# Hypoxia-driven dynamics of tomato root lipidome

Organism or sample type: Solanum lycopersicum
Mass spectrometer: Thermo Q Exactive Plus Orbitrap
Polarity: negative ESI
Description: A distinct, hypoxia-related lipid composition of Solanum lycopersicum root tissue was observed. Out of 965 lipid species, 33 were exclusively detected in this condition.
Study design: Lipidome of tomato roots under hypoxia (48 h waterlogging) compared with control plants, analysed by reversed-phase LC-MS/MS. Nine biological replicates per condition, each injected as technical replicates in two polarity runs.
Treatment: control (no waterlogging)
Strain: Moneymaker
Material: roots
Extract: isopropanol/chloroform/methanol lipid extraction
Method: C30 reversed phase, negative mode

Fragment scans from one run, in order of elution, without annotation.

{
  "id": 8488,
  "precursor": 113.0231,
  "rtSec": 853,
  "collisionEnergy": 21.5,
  "mz": [68.994],
  "rel_int": [100]
}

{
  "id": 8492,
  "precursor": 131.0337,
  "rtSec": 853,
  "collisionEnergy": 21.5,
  "mz": [131.034, 113.925, 99.924, 98.938, 87.044, 85.064, 66.088],
  "rel_int": [17, 100, 23, 11, 41, 15, 6]
}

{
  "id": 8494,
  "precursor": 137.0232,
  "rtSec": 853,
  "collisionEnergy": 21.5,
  "mz": [137.023, 93.033, 71.053, 71.049],
  "rel_int": [99, 100, 15, 30]
}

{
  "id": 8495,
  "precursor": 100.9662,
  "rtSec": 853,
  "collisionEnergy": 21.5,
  "mz": [101.023, 100.965, 100.932, 100.925, 100.903, 100.896, 99.924],
  "rel_int": [1, 1, 100, 30, 1, 1, 35]
}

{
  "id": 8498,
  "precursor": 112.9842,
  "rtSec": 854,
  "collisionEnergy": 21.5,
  "mz": [112.984, 68.994, 68.878],
  "rel_int": [10, 100, 6]
}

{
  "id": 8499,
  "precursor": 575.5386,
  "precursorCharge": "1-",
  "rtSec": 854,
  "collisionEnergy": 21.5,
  "mz": [529.533],
  "rel_int": [100]
}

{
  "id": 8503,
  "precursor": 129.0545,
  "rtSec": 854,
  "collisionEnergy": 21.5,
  "mz": [129.054, 101.023, 99.924, 85.028, 84.984],
  "rel_int": [53, 45, 83, 100, 37]
}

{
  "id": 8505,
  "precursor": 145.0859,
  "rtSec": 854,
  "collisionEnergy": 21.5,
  "mz": [145.086, 116.927, 116.919, 115.919, 101.932, 101.059, 100.932, 99.924, 83.049],
  "rel_int": [3, 3, 10, 100, 4, 4, 40, 4, 4]
}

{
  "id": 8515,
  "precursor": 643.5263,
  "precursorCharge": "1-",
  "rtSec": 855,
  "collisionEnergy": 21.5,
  "mz": [112.984, 68.994],
  "rel_int": [100, 12]
}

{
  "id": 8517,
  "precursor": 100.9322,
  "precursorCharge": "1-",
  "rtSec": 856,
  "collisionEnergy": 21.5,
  "mz": [101.023, 100.932, 100.925, 100.903, 100.897, 99.924],
  "rel_int": [1, 100, 35, 1, 1, 34]
}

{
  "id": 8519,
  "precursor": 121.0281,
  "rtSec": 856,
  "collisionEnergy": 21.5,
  "mz": [121.028, 94.028],
  "rel_int": [100, 5]
}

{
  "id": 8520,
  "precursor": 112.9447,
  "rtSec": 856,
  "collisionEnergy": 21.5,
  "mz": [68.994],
  "rel_int": [100]
}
